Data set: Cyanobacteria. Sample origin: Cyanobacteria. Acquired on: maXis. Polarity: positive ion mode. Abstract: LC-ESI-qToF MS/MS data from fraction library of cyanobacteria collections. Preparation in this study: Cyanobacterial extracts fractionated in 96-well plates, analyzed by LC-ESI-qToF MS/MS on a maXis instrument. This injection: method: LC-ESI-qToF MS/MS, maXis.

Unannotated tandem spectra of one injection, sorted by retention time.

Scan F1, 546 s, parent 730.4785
109.1026 49
171.1248 50
208.0667 100
260.0550 50
263.1366 52
375.1484 77
387.2520 54
445.1859 61
485.2873 48
503.2930 99
527.3311 50
531.3253 47
603.3434 89
727.4570 52

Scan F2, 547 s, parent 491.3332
117.0721 53
145.1016 44
184.0337 46
209.0151 36
213.1239 36
226.9570 58
238.1190 44
247.1027 44
253.1652 44
288.9218 66
365.1566 42
375.2538 42
420.0619 44
491.3286 100

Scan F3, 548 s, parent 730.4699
102.9852 45
182.0733 48
289.1440 53
315.2002 45
375.1380 77
427.2226 47
443.1966 45
487.3005 74
503.2954 73
513.3203 87
529.3240 46
594.3684 49
603.3549 100
711.2308 45

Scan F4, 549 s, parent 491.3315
145.0992 41
219.9596 39
225.9387 34
231.7919 36
288.9163 55
294.1643 32
306.8919 50
320.2272 49
349.2572 32
411.3698 51
418.2405 41
459.3184 59
488.3611 42
491.3372 100

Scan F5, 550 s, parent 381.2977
109.1033 7
203.1836 4
207.1290 3
213.1705 3
220.1102 3
227.7644 3
247.1497 4
269.1946 4
284.2342 4
299.8962 3
314.2682 3
368.2745 4
378.2760 4
381.2971 100

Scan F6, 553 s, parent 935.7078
93.0704 10
209.1301 8
226.9530 13
335.1381 8
343.1429 9
361.9269 7
437.1899 8
477.3659 8
479.3511 100
480.3526 33
481.3566 13
547.3151 7
617.5606 10
841.7411 8

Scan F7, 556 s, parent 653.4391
132.9943 10
227.1340 10
269.1213 11
295.1288 23
311.1654 13
352.1645 15
442.2026 9
495.3089 13
519.3103 25
520.3094 11
593.4467 12
603.4005 10
604.3972 10
653.4387 100

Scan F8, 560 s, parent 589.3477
149.0601 3
229.0788 4
337.2915 3
341.2728 4
353.1325 4
364.2141 4
456.8533 3
458.3179 4
463.3981 4
471.3618 4
521.3594 100
522.3603 36
587.4402 7
589.3527 27

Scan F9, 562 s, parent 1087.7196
278.0702 7
521.2737 9
521.3597 100
522.3627 47
522.4604 11
523.3656 14
539.3704 10
589.3473 74
590.3522 64
591.3707 9
1019.7123 13
1020.7488 10
1021.7347 8
1083.7159 11

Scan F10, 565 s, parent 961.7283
258.2734 5
385.8227 5
433.0386 5
462.8584 5
466.5340 13
467.5304 7
481.3272 5
491.2197 5
521.3605 100
522.3621 44
523.3644 5
523.4117 6
843.5732 5
857.2824 6

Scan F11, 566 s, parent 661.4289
226.9500 9
247.1304 6
301.1427 10
391.2446 6
444.4069 7
472.3268 7
521.3603 15
522.3593 16
523.3778 7
529.3487 12
611.4177 9
612.4084 7
659.4098 25
661.4270 100

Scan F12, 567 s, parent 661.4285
145.0993 6
261.1121 6
269.1523 6
522.3677 9
523.3656 6
527.3414 10
529.3466 25
530.3521 9
594.3544 6
609.4396 6
615.4182 10
658.4050 8
659.4075 29
661.4283 100
